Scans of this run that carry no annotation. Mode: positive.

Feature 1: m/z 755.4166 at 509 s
{"peak_list": [[103.0194, 6], [109.0977, 6], [117.0884, 6], [125.0656, 6], [228.1387, 6], [233.1882, 6], [255.1518, 6], [272.1918, 6], [365.1350, 100], [366.1341, 21], [367.1349, 7], [406.3685, 7], [499.3315, 6], [548.3993, 6], [581.2919, 7], [591.8223, 6], [752.4666, 9], [753.5256, 8]]}

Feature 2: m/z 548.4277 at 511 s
{"peak_list": [[95.0845, 10], [115.1108, 22], [117.0905, 10], [173.1532, 23], [175.1302, 12], [231.1930, 14], [269.7218, 13], [277.2126, 14], [295.2273, 17], [299.2356, 11], [347.2795, 10], [527.9865, 10], [539.9114, 64], [540.4123, 49], [540.9115, 31], [542.3839, 31], [542.8969, 16], [548.4239, 100]]}

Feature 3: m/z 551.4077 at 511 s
{"peak_list": [[115.1121, 22], [117.0920, 20], [231.1870, 23], [243.1326, 20], [295.2249, 33], [296.2325, 36], [533.4588, 22], [539.9130, 94], [540.4102, 56], [540.9097, 43], [541.4254, 24], [542.3807, 24], [542.8870, 26], [548.4197, 22], [548.9250, 75], [549.3730, 23], [549.4325, 35], [551.4033, 100]]}

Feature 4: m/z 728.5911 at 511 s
{"peak_list": [[133.0867, 7], [163.1110, 7], [227.1264, 22], [309.2838, 7], [337.1032, 30], [338.1046, 8], [380.9528, 8], [386.3735, 8], [453.2485, 17], [459.2917, 8], [477.2701, 7], [483.3636, 12], [507.8621, 8], [570.4879, 13], [692.4760, 7], [710.4855, 12], [711.5600, 9], [728.5849, 100]]}

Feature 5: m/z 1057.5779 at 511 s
{"peak_list": [[105.0330, 6], [177.0897, 4], [201.1109, 4], [377.1871, 6], [481.2726, 4], [545.2386, 12], [546.2335, 4], [599.2723, 5], [682.3785, 5], [745.3396, 5], [799.3826, 5], [882.4890, 5], [935.5297, 9], [946.4464, 8], [1053.6027, 4], [1053.6437, 6], [1054.6057, 4], [1057.5696, 100]]}

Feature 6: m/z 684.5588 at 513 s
{"peak_list": [[112.1190, 9], [133.0832, 14], [230.1430, 9], [263.2318, 10], [273.1720, 9], [295.2307, 13], [321.2441, 14], [337.1005, 13], [351.2487, 14], [355.2816, 16], [369.2616, 15], [541.4451, 9], [651.4785, 10], [664.4612, 13], [667.5349, 30], [668.5486, 13], [681.4927, 11], [684.5591, 100]]}

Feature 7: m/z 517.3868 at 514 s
{"peak_list": [[97.0996, 8], [123.0429, 8], [145.0971, 8], [171.0461, 9], [177.0890, 53], [178.0943, 16], [199.1341, 7], [234.1171, 12], [235.1282, 7], [261.1424, 16], [295.3460, 7], [323.2979, 7], [370.1152, 8], [377.1875, 10], [475.3000, 8], [481.3836, 8], [515.3666, 10], [517.3830, 100]]}

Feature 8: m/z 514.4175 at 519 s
{"peak_list": [[95.0457, 12], [95.0844, 14], [105.0330, 32], [124.0493, 11], [143.0828, 11], [165.0898, 13], [176.1196, 12], [177.0891, 100], [193.1160, 17], [209.1144, 11], [227.1186, 11], [341.3121, 18], [377.1947, 19], [378.2070, 15], [439.2631, 11], [477.2957, 12], [483.3173, 12], [514.4174, 56]]}

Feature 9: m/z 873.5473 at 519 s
{"peak_list": [[216.0453, 14], [310.7109, 11], [311.2824, 11], [365.1369, 14], [423.2013, 17], [461.2300, 12], [495.2549, 26], [496.2567, 14], [497.2568, 14], [513.2664, 26], [533.3818, 32], [534.3862, 13], [733.3855, 16], [734.3828, 12], [853.5754, 13], [870.1319, 12], [870.6254, 16], [873.5443, 100]]}

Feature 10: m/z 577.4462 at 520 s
{"peak_list": [[129.0545, 47], [141.1098, 57], [173.1518, 78], [212.1791, 38], [235.1403, 49], [243.1770, 44], [289.2364, 43], [295.1512, 60], [298.7244, 57], [298.9168, 39], [341.2647, 68], [365.1371, 75], [512.3790, 38], [568.7961, 36], [568.9294, 100], [569.4332, 61], [569.9277, 60], [575.4188, 47]]}

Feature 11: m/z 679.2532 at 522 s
{"peak_list": [[111.1212, 5], [118.0693, 4], [177.0894, 6], [189.0856, 6], [219.0982, 5], [222.0864, 4], [225.1486, 6], [251.1030, 4], [251.2385, 4], [283.2622, 15], [337.1028, 56], [338.1029, 9], [339.3247, 8], [365.1352, 100], [366.1354, 31], [367.1376, 6], [479.3743, 4], [677.4512, 16]]}

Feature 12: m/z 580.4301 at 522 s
{"peak_list": [[115.1096, 8], [173.1523, 20], [175.1279, 8], [214.1522, 10], [269.7204, 9], [289.2290, 8], [385.7979, 9], [389.2470, 8], [568.9320, 26], [569.4307, 36], [569.9366, 18], [570.4335, 9], [571.4081, 16], [571.9181, 10], [577.4455, 48], [577.9451, 64], [578.4515, 19], [580.4242, 100]]}

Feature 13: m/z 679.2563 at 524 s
{"peak_list": [[179.0844, 3], [283.2616, 6], [337.1046, 27], [338.1093, 5], [339.3235, 6], [365.1340, 100], [365.2318, 3], [366.1390, 22], [367.1408, 4], [394.2564, 3], [478.3824, 3], [523.4370, 3], [593.4018, 7], [593.4969, 3], [647.4935, 3], [676.4848, 3], [676.6108, 5], [677.4319, 5]]}

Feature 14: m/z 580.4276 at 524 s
{"peak_list": [[115.1110, 6], [117.0896, 10], [141.1088, 7], [173.1520, 20], [233.1739, 17], [243.1726, 7], [269.7150, 9], [568.9341, 37], [569.4344, 21], [569.9335, 10], [570.4325, 9], [571.4081, 10], [571.9146, 11], [572.4096, 9], [577.4454, 45], [577.9478, 49], [578.4424, 36], [580.4254, 100]]}

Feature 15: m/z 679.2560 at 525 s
{"peak_list": [[214.1473, 4], [237.0638, 4], [283.2644, 5], [337.1032, 60], [338.1068, 16], [339.1144, 7], [365.1352, 100], [366.1377, 21], [367.1489, 10], [377.2057, 4], [661.4667, 4], [663.4745, 5], [676.4519, 4], [676.5228, 5], [676.5938, 7], [677.4393, 4], [677.4863, 5], [677.6204, 4]]}

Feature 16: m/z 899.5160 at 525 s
{"peak_list": [[109.0998, 7], [177.0907, 11], [178.0944, 8], [220.2150, 7], [283.2636, 15], [381.1895, 7], [491.2083, 10], [559.2541, 7], [618.3420, 8], [723.4467, 8], [745.3304, 8], [882.1629, 7], [896.6805, 9], [896.7389, 11], [896.7575, 12], [897.6251, 8], [897.7371, 11], [899.5146, 100]]}

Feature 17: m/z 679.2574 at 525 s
{"peak_list": [[227.1318, 2], [261.1045, 2], [261.1988, 2], [267.1641, 4], [283.2634, 7], [321.2270, 2], [337.1037, 56], [338.1050, 13], [339.1130, 4], [365.1349, 100], [366.1371, 28], [367.1403, 6], [462.7662, 2], [591.4581, 2], [675.4650, 4], [676.4642, 2], [677.4553, 5]]}

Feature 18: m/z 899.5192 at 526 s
{"peak_list": [[161.0935, 9], [211.1610, 8], [283.2668, 20], [290.0738, 8], [293.2076, 8], [355.2829, 10], [365.1303, 12], [381.2320, 9], [399.1737, 9], [427.2789, 8], [535.2841, 8], [630.3835, 9], [639.4709, 14], [778.4951, 9], [879.5957, 10], [896.7216, 16], [897.7646, 13], [899.5115, 100]]}

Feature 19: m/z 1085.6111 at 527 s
{"peak_list": [[177.0916, 7], [201.1088, 7], [341.2688, 7], [342.2725, 6], [509.3127, 6], [545.2304, 9], [563.3441, 8], [599.2814, 13], [709.4177, 12], [710.4175, 9], [745.3336, 8], [746.3387, 6], [763.4606, 8], [764.4791, 5], [945.4462, 10], [963.5731, 11], [1082.6442, 10], [1085.5973, 100]]}

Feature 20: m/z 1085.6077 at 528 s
{"peak_list": [[105.0329, 5], [177.0910, 9], [341.2703, 4], [377.1882, 4], [509.3102, 4], [545.2274, 7], [563.3545, 5], [599.2798, 7], [623.3226, 4], [709.4073, 7], [745.3435, 4], [763.4606, 8], [799.3849, 5], [946.4332, 5], [963.5606, 4], [1081.6423, 6], [1082.6538, 4], [1085.6001, 100]]}

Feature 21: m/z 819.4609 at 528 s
{"peak_list": [[105.0695, 2], [123.0748, 2], [133.0808, 2], [163.0728, 2], [175.1315, 2], [227.1218, 2], [233.1720, 2], [319.2355, 2], [326.2358, 2], [365.1346, 100], [366.1382, 28], [529.3896, 2], [545.2452, 2], [615.3740, 2], [688.4529, 2], [812.9011, 2], [817.3976, 11], [817.5736, 2]]}

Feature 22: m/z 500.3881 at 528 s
{"peak_list": [[77.0312, 7], [95.0515, 7], [109.0623, 7], [110.1009, 6], [119.0911, 7], [123.0417, 7], [141.1607, 16], [169.1221, 7], [173.1194, 8], [175.0133, 100], [177.0900, 11], [193.0262, 7], [197.1125, 18], [315.1703, 26], [451.3667, 8], [455.3268, 17], [461.3021, 7], [463.2832, 8]]}

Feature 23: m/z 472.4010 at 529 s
{"peak_list": [[97.0634, 4], [125.0600, 10], [129.0567, 3], [141.1619, 3], [143.0684, 11], [144.0738, 3], [149.0171, 3], [174.9579, 3], [175.0139, 100], [176.0177, 10], [193.0222, 10], [228.9922, 3], [315.1725, 20], [316.1745, 4], [455.3273, 9], [455.3715, 9], [456.3293, 8], [456.3665, 4]]}

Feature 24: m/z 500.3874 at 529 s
{"peak_list": [[100.0465, 6], [105.0308, 6], [141.1606, 6], [175.0134, 100], [176.0177, 10], [177.0888, 13], [179.1029, 6], [207.0412, 6], [217.0253, 6], [235.2012, 6], [315.1709, 36], [316.1718, 9], [367.1757, 6], [372.8240, 7], [445.3256, 6], [455.3272, 12], [456.3287, 11], [461.3386, 7]]}

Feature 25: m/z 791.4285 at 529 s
{"peak_list": [[213.1648, 5], [245.1527, 3], [249.0686, 3], [309.2777, 5], [310.2751, 3], [337.1029, 100], [338.1060, 19], [339.1127, 3], [343.1583, 3], [365.1331, 14], [366.1400, 3], [368.2114, 3], [371.2211, 3], [379.2972, 3], [495.2921, 3], [787.4924, 3], [788.5444, 6], [789.5557, 5]]}

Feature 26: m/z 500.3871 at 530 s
{"peak_list": [[111.1170, 5], [141.1620, 7], [153.0559, 5], [162.0993, 5], [175.0151, 100], [176.0179, 5], [177.0855, 13], [178.0907, 5], [193.0220, 12], [210.1539, 6], [224.2098, 5], [235.0701, 5], [315.1699, 48], [315.2164, 5], [329.1942, 5], [419.2293, 5], [455.3296, 15], [456.3210, 10]]}

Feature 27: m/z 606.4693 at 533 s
{"peak_list": [[231.1940, 7], [233.1724, 8], [255.2281, 6], [327.2533, 8], [328.2578, 9], [365.1308, 12], [423.3546, 16], [478.3278, 7], [495.2976, 23], [586.4312, 9], [597.9536, 47], [598.4625, 12], [598.9575, 11], [600.4280, 11], [600.9294, 14], [603.4596, 12], [604.4261, 7], [606.4664, 100]]}

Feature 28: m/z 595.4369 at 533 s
{"peak_list": [[112.0868, 15], [119.0847, 10], [141.1113, 100], [142.1085, 12], [153.0929, 7], [173.1496, 9], [177.0867, 9], [213.1138, 7], [231.1946, 9], [277.1739, 11], [295.1898, 13], [296.1920, 8], [336.1530, 8], [337.1051, 9], [455.3261, 7], [525.3668, 7], [560.4924, 8], [593.4126, 8]]}

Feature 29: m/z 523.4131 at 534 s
{"peak_list": [[93.0694, 9], [145.1223, 23], [149.0924, 9], [153.0903, 14], [165.9492, 9], [187.0341, 13], [207.0985, 12], [209.1143, 12], [211.2535, 9], [243.0972, 73], [340.1562, 9], [383.2581, 73], [477.2959, 12], [479.3122, 18], [507.4149, 12], [520.8882, 11], [521.2130, 100], [523.4148, 74]]}

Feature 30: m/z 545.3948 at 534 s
{"peak_list": [[93.0694, 6], [101.0593, 7], [123.0417, 8], [125.1301, 8], [140.0715, 7], [146.9831, 17], [151.0383, 6], [155.1067, 6], [185.1161, 8], [191.1086, 7], [295.2947, 7], [396.3672, 6], [478.3130, 7], [507.3968, 9], [508.4070, 7], [511.4345, 7], [526.4193, 10], [545.3928, 100]]}

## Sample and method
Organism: Homo sapiens
Instrument: maXis
Preparation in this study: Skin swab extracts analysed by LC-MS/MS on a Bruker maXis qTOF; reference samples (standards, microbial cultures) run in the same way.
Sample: material: skin swab
Title: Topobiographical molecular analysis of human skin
